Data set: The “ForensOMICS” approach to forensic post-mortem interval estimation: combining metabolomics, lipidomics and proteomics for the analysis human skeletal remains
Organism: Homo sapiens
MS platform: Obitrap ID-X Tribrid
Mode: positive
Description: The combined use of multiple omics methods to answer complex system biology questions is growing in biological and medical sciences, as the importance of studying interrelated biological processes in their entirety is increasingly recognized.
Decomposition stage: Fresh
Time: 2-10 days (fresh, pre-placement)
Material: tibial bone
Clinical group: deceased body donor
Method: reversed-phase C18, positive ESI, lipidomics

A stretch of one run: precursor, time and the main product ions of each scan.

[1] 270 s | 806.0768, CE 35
mz_array = np.array([133.085, 343.771, 704.787, 673.171, 89.059, 457.748, 339.023, 172.827, 128.060, 142.080, 88.865])
intensity_array = np.array([999, 653, 604, 574, 560, 559, 552, 446, 429, 412, 333])

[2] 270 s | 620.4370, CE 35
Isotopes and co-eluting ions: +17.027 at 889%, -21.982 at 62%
mz_array = np.array([620.440, 133.085, 89.059, 233.190, 603.409, 277.216, 147.080, 177.111, 523.635, 480.454, 352.223, 522.596, 84.868, 153.857, 76.069, 131.116])
intensity_array = np.array([999, 436, 426, 278, 266, 259, 166, 134, 128, 127, 127, 119, 116, 116, 110, 110])

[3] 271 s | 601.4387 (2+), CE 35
mz_array = np.array([173.457, 173.466, 133.086, 1050.411, 786.432, 862.687, 808.595, 563.197, 667.894, 572.007, 815.698, 1083.842, 416.913, 177.112, 400.916, 301.966, 526.162, 284.319])
intensity_array = np.array([999, 634, 619, 181, 179, 175, 173, 170, 167, 164, 163, 162, 161, 161, 161, 159, 154, 151])

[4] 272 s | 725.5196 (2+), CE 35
mz_array = np.array([173.458, 939.629, 800.722, 432.889, 550.651, 1157.691, 475.618, 453.212, 406.989, 275.901, 225.319, 207.637, 150.058, 126.293, 142.713, 132.788, 160.303, 171.407])
intensity_array = np.array([999, 186, 173, 154, 154, 152, 150, 143, 141, 134, 129, 123, 116, 116, 114, 114, 113, 113])

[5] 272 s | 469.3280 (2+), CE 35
mz_array = np.array([283.175, 469.328, 173.460, 284.178, 452.365, 203.031, 133.085, 147.361, 177.112, 147.369, 147.350, 147.379, 459.713, 147.340, 934.599, 168.676, 668.116, 500.655])
intensity_array = np.array([999, 906, 715, 666, 627, 620, 563, 247, 216, 153, 149, 113, 112, 100, 99, 96, 96, 95])

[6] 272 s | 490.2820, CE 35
mz_array = np.array([360.324, 277.080, 242.210, 285.008, 357.820, 118.128, 131.932, 244.253])
intensity_array = np.array([999, 115, 104, 99, 95, 90, 89, 82])

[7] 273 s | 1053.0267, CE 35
mz_array = np.array([133.086, 364.840, 280.263, 213.970, 314.168, 169.946, 195.085, 103.854])
intensity_array = np.array([999, 500, 485, 457, 452, 400, 391, 295])

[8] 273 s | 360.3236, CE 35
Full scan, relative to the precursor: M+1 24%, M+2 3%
mz_array = np.array([360.324, 341.327, 231.076, 250.789, 70.980])
intensity_array = np.array([999, 30, 29, 29, 28])

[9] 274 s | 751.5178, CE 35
mz_array = np.array([751.515, 676.978, 611.143, 183.851, 177.932, 183.879, 326.054, 701.578, 442.090, 316.757, 261.267, 278.922, 234.270, 252.035, 185.938, 162.079, 135.028, 90.915])
intensity_array = np.array([999, 101, 83, 82, 81, 81, 79, 79, 79, 76, 76, 75, 74, 73, 68, 63, 58, 47])

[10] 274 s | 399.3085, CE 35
mz_array = np.array([399.308, 300.834, 319.321, 106.967])
intensity_array = np.array([999, 56, 54, 52])

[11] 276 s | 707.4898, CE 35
mz_array = np.array([495.269, 663.458, 383.143, 551.332, 89.060, 227.201, 439.205, 133.086, 607.394, 277.217, 691.466, 489.282, 244.073, 332.318, 541.276, 228.777, 85.915, 425.439])
intensity_array = np.array([999, 946, 485, 439, 410, 386, 378, 368, 351, 327, 238, 189, 176, 173, 172, 170, 167, 166])

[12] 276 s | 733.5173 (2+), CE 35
mz_array = np.array([184.073, 735.563, 173.458, 147.357, 147.365, 147.376, 173.467, 147.412, 616.899, 147.347, 826.596, 283.507, 294.710, 316.159, 367.692, 320.721, 180.129, 147.337])
intensity_array = np.array([999, 269, 250, 108, 75, 53, 51, 47, 43, 42, 42, 42, 39, 39, 39, 37, 34, 34])

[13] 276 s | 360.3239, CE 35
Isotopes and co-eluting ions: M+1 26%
mz_array = np.array([360.324, 81.075, 250.738, 67.018])
intensity_array = np.array([999, 67, 65, 59])

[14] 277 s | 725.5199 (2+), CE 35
mz_array = np.array([173.460, 133.085, 433.656, 368.696, 841.379, 386.955, 359.830, 727.028, 159.277, 195.523, 143.864, 134.089, 158.230, 135.049, 165.180])
intensity_array = np.array([999, 297, 98, 94, 87, 79, 78, 76, 67, 63, 62, 62, 60, 59, 59])

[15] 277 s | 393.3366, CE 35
mz_array = np.array([127.038, 266.851, 275.051, 287.053, 123.068, 286.954])
intensity_array = np.array([999, 623, 570, 559, 546, 514])

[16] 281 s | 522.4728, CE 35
mz_array = np.array([71.085, 89.059, 208.977, 114.915, 247.850, 240.882, 224.940, 73.086])
intensity_array = np.array([999, 966, 708, 676, 628, 613, 607, 503])

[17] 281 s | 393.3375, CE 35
mz_array = np.array([127.039, 74.945, 285.340, 74.908])
intensity_array = np.array([999, 471, 449, 416])

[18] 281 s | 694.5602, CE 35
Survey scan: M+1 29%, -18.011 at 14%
mz_array = np.array([491.373, 135.116, 326.364, 293.209, 201.971, 582.724, 173.075, 225.222])
intensity_array = np.array([999, 708, 624, 596, 566, 543, 532, 524])

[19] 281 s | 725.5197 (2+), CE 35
mz_array = np.array([173.456, 173.466, 133.085, 177.112, 1289.276, 963.841, 782.333, 527.291, 1341.712, 718.515, 362.028, 385.905, 896.409, 1100.700, 433.859, 378.559, 208.113, 352.926])
intensity_array = np.array([999, 729, 640, 282, 203, 200, 181, 179, 179, 178, 173, 172, 168, 157, 157, 155, 152, 152])

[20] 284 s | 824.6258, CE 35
mz_array = np.array([764.199, 367.030, 625.888, 671.601, 286.223, 298.183, 519.411, 257.119, 205.037, 133.121, 219.037, 181.149, 133.034, 118.982, 128.960, 100.885, 103.906])
intensity_array = np.array([999, 900, 848, 841, 818, 791, 779, 745, 741, 740, 732, 678, 669, 590, 531, 518, 460])

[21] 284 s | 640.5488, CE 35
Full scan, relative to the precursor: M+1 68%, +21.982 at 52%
mz_array = np.array([89.059, 277.216, 295.227, 133.085, 177.111, 623.507, 95.085, 85.101, 547.171, 124.913, 124.951, 213.948])
intensity_array = np.array([999, 753, 544, 543, 410, 368, 355, 345, 338, 291, 284, 262])

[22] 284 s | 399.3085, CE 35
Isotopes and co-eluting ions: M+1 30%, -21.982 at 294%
mz_array = np.array([399.308, 296.295, 101.060, 194.870, 244.073, 224.209, 367.090, 223.168])
intensity_array = np.array([999, 42, 31, 29, 27, 27, 26, 23])

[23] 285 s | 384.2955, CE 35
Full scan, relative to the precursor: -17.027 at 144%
mz_array = np.array([324.325, 68.030, 130.157, 145.088, 228.773, 175.101, 102.020, 151.965])
intensity_array = np.array([999, 764, 748, 678, 670, 651, 648, 620])

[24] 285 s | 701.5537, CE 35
mz_array = np.array([89.060, 209.948, 481.722, 413.375, 547.566, 92.988, 420.440, 177.113, 506.330, 439.021, 100.870])
intensity_array = np.array([999, 761, 680, 671, 631, 615, 614, 596, 583, 576, 514])

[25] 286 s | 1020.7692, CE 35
mz_array = np.array([624.311, 331.218, 346.135, 331.692, 393.088, 293.797, 252.973, 160.918, 111.989])
intensity_array = np.array([999, 997, 892, 862, 829, 820, 717, 685, 589])

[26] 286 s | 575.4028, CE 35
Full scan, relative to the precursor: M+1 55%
mz_array = np.array([515.370, 575.411])
intensity_array = np.array([999, 874])

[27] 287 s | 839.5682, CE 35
mz_array = np.array([839.568, 380.043, 324.813, 533.063, 356.764, 293.331, 337.328, 115.115, 96.957, 104.003])
intensity_array = np.array([999, 45, 43, 40, 39, 38, 37, 23, 19, 19])

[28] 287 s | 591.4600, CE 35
mz_array = np.array([591.457, 531.344, 538.330, 485.960, 293.868, 215.914, 314.772, 287.789])
intensity_array = np.array([999, 985, 324, 314, 297, 280, 277, 270])

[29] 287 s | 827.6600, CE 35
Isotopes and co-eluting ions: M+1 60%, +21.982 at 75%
mz_array = np.array([184.073, 809.656, 124.999])
intensity_array = np.array([999, 78, 63])

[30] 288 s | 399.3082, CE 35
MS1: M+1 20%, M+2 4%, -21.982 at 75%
mz_array = np.array([399.307, 296.294, 300.834, 274.919, 338.047, 246.974, 186.952, 111.043, 260.713, 85.101, 291.683, 153.939])
intensity_array = np.array([999, 21, 16, 12, 12, 12, 11, 10, 10, 10, 9, 9])
